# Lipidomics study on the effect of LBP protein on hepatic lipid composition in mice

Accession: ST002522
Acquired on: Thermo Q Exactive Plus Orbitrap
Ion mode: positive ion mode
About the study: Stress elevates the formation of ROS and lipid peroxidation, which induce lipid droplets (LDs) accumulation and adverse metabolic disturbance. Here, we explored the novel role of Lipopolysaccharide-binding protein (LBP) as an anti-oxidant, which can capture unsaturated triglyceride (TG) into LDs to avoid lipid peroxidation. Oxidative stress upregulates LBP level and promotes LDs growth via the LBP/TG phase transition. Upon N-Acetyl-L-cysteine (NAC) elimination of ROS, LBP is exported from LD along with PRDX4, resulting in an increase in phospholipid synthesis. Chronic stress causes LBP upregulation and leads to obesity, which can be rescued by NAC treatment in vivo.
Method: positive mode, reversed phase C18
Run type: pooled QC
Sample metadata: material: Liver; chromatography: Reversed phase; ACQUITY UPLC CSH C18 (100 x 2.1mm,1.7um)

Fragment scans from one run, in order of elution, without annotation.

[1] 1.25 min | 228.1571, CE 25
175.1478 48
184.0992 260
185.1026 999
186.1106 90
213.1292 60
228.1550 305

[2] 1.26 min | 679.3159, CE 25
122.0713 999
144.0475 315
265.1112 374

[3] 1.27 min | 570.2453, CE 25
156.0418 999

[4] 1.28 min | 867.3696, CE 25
453.1665 999

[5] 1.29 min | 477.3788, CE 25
102.1280 999

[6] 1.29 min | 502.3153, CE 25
88.1124 999
119.0856 49

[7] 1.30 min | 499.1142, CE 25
84.9116 999
499.1130 84

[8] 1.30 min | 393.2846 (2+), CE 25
376.2586 999

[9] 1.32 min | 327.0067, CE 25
88.0219 225
116.0529 999
297.9680 46
327.0071 512

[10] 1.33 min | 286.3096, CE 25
212.2368 8
230.2471 94
243.0552 7
244.0610 16
251.2000 22
269.2108 10
286.3094 999

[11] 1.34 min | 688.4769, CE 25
274.2731 999

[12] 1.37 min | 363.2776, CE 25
186.1272 79
256.2634 19
257.2661 89
300.2890 29
301.2919 244
345.3183 14
363.2777 999

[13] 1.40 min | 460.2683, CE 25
119.0855 999
135.0802 250
281.1375 53
415.2103 81

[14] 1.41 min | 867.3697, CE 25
453.1665 999

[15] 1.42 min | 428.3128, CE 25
99.0443 34
107.0924 36
107.1012 19
109.1013 16
116.0531 13
172.1146 27
357.2692 21
428.3134 999

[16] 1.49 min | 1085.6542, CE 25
104.1071 94
184.0728 999
518.3228 163
568.3383 136

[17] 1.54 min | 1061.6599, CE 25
104.1072 147
184.0730 999
494.3232 172
518.3234 66
544.3395 44
568.3387 135

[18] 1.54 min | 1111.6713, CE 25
104.1072 46
184.0729 999
544.3387 115
568.3386 142

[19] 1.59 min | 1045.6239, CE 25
184.0730 999
520.3388 211
544.3388 67

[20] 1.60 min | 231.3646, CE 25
168.0432 980
225.7631 999

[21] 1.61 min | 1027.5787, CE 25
361.2726 613
385.2725 999
526.2914 71

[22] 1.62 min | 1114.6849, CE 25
86.0968 40
104.1071 106
184.0729 999
185.0764 172
186.0774 67
544.3385 56
545.3421 79
569.3417 47
570.3484 69
571.3535 56

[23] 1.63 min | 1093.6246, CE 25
104.1072 132
184.0729 999
550.3280 55
568.3382 370

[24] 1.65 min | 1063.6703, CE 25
104.1072 78
184.0729 999
520.3387 174
544.3384 184

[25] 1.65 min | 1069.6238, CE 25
104.1072 107
184.0729 999
544.3385 258
568.3384 111

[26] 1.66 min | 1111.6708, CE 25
104.1071 127
184.0729 999
544.3384 171
568.3382 187

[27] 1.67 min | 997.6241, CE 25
104.1072 87
184.0730 999
502.3286 53
520.3389 399

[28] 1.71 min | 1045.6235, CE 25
104.1072 131
184.0730 999
520.3390 287
544.3385 124

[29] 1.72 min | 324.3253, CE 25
81.0785 14
81.0844 6
228.0873 6
265.2513 8
307.2628 5
324.3252 999

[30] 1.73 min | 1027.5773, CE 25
184.0729 119
361.2725 565
385.2725 999
502.2897 50
526.2914 107

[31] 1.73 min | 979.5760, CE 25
203.1793 60
337.2729 983
361.2729 999
478.2921 76
502.2920 94

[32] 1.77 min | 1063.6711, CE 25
104.1072 191
184.0730 999
520.3389 238
544.3383 224

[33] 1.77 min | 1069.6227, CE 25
86.0968 46
104.1072 211
146.9816 52
184.0731 999
483.2481 59
542.3204 62
544.3386 234
568.3379 203

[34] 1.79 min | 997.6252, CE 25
104.1072 172
184.0730 999
502.3281 68
520.3389 522

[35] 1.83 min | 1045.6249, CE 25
86.0968 42
104.1072 215
146.9813 43
184.0730 999
502.3312 47
520.3384 338
544.3383 125
568.3378 91

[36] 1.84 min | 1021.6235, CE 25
104.1072 156
184.0730 999
496.3391 89
502.3270 41
520.3389 320
544.3372 89

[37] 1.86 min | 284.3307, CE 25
254.2745 10
266.2783 11
284.3300 999

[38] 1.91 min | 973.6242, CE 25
104.1072 469
184.0730 706
478.3287 141
496.3387 999

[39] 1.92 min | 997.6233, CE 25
104.1072 474
184.0731 646
478.3288 132
496.3389 999
520.3373 45

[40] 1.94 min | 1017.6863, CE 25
104.1072 211
184.0729 999
478.3282 57
496.3385 364
522.3542 214
1017.6858 58

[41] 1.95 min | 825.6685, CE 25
104.1072 494
184.0730 576
478.3273 149
496.3387 999

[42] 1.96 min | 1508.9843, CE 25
86.0968 69
104.1072 699
459.2470 516
510.3550 51
518.3205 999
1013.6529 292

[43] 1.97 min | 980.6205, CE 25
104.1072 583
184.0730 694
478.3282 170
496.3387 999

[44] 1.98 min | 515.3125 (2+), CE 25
86.0968 58
104.1072 999
313.2736 58
478.3288 141
485.7758 124
515.3125 348
534.2874 41
926.5177 59

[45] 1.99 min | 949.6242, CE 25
104.1072 445
184.0730 536
478.3283 149
496.3387 999

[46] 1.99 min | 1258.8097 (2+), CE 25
86.0969 41
104.1072 999
105.1105 42
510.3549 61
515.3130 63
515.8143 45
762.9789 59
763.4801 76
926.5194 54
1010.6464 124
1011.1476 358
1011.6469 173

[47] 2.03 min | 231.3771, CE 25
119.0606 728
132.9503 487
193.0933 547
197.2271 588
228.0761 999

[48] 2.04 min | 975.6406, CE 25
104.1072 419
184.0730 999
496.3387 227
504.3443 119
522.3544 904

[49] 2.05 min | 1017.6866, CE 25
86.0968 41
104.1072 638
184.0730 999
478.3284 102
496.3387 756
504.3441 85
522.3544 685
1017.6866 117

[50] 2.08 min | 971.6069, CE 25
86.0969 50
104.1072 688
459.2473 833
518.3207 999

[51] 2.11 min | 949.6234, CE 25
104.1071 404
184.0729 454
478.3283 138
496.3384 999

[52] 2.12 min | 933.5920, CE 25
155.0100 46
216.0629 46
308.2940 43
313.2727 705
339.2884 999
393.2389 68
419.2545 55
436.2815 188
454.2921 282
462.2974 215
480.3072 335

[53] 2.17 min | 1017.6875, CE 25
86.0968 45
104.1072 815
184.0730 999
478.3286 130
496.3387 801
504.3441 112
522.3546 794
1017.6872 121

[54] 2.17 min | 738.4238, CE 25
102.1279 999

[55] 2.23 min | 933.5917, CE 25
155.0098 55
216.0625 52
282.2792 41
308.2934 50
313.2727 776
339.2884 999
393.2384 72
419.2554 65
436.2816 219
454.2918 302
462.2971 240
480.3059 377

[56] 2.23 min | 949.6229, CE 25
104.1072 450
184.0730 525
478.3284 149
496.3386 999

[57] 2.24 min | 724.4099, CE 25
88.1124 999
184.0733 40

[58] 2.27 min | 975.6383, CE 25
104.1072 535
184.0730 657
478.3285 154
480.3441 58
496.3386 999
522.3542 192

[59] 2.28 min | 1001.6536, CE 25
86.0966 41
104.1072 601
184.0730 834
480.3459 57
496.3370 79
504.3445 140
522.3541 999
548.3693 48

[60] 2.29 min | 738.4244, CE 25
102.1280 999

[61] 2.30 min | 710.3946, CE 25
184.0729 999
508.0905 52
632.3909 86
685.2768 62

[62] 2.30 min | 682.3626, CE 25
393.0833 47
499.3393 82
525.1788 211
581.2421 999
623.3314 82
637.3046 780
682.3644 42

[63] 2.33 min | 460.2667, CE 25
119.0856 999
135.0803 256
146.9817 57
176.9919 63
281.1375 54
314.2747 46
415.2101 93
417.2368 370

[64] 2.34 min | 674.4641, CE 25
86.0966 50
89.0601 43
184.0730 771
267.1219 788
323.1844 999
323.2280 42
379.2483 46
415.1742 472
433.1848 376
471.2367 410
489.2484 250
527.2999 532
545.3091 77
583.3609 61

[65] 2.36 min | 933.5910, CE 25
104.1072 232
184.0730 307
216.0630 74
227.0694 61
282.2787 58
313.2729 716
339.2889 999
419.2560 54
436.2820 208
454.2920 306
462.2968 226
478.3322 55
480.3067 342
496.3387 383

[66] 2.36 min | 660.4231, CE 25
184.0731 999
660.4220 154

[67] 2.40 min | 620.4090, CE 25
184.0731 43
185.0977 999
576.4177 483
620.4080 107

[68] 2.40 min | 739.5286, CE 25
102.1279 68
103.1313 11
184.0736 5
184.8728 12
184.8939 6
403.2623 22
459.2877 11
477.2980 11
739.5280 999

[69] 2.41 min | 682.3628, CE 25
86.0968 50
184.0730 159
499.3386 292
525.1801 213
581.2415 999
623.3304 253
637.3050 851

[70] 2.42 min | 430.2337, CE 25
116.0529 70
172.1150 106
211.1224 48
226.1460 999

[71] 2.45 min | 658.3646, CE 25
89.0602 115
133.0857 101
177.1122 44
184.0728 96
207.9701 309
208.0302 315
267.0428 192
430.2835 55
475.3423 80
555.3038 50
571.2969 999
599.2902 102
658.3655 429

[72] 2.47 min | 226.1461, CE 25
183.0909 19
211.1226 464
226.1459 999

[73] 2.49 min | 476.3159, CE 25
89.0602 49
120.0807 418
166.0859 511
293.2268 52
311.2353 125
313.2726 120
415.2205 181
433.2318 999

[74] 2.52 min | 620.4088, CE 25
185.0978 999
517.3454 42
576.4182 538
620.4081 108

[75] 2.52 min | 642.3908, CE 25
148.0063 40
159.0777 79
191.9961 155
192.0562 598
251.0692 116
299.0818 76
414.3092 74
539.3268 56
555.3215 999
583.3146 68
642.3905 524

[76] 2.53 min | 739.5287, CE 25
102.1280 48
103.1314 9
184.0734 11
184.8727 12
184.8936 6
301.2322 6
403.2629 23
477.3009 18
721.6362 7
739.5286 999

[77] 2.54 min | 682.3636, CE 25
86.0969 80
144.9092 57
146.9816 80
184.0731 597
255.2826 55
487.2808 76
497.2670 67
499.3393 421
525.1776 199
546.3511 66
553.3376 62
581.2407 966
623.3276 304
637.3044 999

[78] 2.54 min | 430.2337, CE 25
116.0529 60
172.1152 106
211.1227 45
226.1461 999

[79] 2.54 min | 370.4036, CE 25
85.0288 7
92.5973 14
370.4034 999

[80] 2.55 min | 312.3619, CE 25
78.0879 13
78.0927 12
168.0617 6
200.8575 7
277.2174 11
295.2267 7
301.2167 12
312.3613 999

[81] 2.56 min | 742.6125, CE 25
88.0756 6
144.9041 7
184.0729 57
184.9618 5
237.8098 6
318.3101 12
340.3557 40
484.6956 7
683.3491 9
742.6141 999

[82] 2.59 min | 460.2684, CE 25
119.0855 999
135.0802 200
146.9818 62
281.1373 55
415.2108 74
417.2370 115

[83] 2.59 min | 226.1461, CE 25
183.0915 19
211.1225 445
226.1456 999

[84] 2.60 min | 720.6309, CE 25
80.0676 31
184.0729 94
340.3579 29
365.3581 19
366.3533 403
702.6196 21
720.6299 999

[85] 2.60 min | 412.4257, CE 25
104.0528 81
112.1121 16
133.0314 43
150.0580 230
168.0460 16
184.0732 16
229.8347 20
324.3248 186
338.3401 40
341.3515 40
364.2839 49
376.3168 21
395.3981 279
412.4249 999

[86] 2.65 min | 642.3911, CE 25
159.0780 46
184.0724 69
191.9961 69
192.0563 439
251.0682 56
299.0814 59
414.3102 71
525.3713 47
539.3260 77
555.3217 999
583.3129 46
642.3904 331

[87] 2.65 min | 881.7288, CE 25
86.0965 47
104.1072 540
184.0730 757
506.3595 140
524.3703 999

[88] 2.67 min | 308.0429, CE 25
170.0995 94
176.9666 50
202.0715 105
204.0871 773
284.0190 154
285.0269 999
308.0425 255

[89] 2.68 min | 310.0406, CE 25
170.0997 104
178.9649 42
202.0713 87
204.0870 612
206.0828 115
254.0450 41
286.0165 169
287.0248 999
310.0407 287

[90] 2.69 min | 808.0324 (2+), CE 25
86.0969 87
104.1072 889
146.9818 50
184.0730 473
487.2787 799
488.2820 122
546.3519 999
547.3547 165
1069.7196 68

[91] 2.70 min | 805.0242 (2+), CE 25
86.0968 41
104.1072 999
184.0728 58
506.3606 50
543.3431 154
543.8450 60
805.0251 121
982.5821 79
1505.9413 44
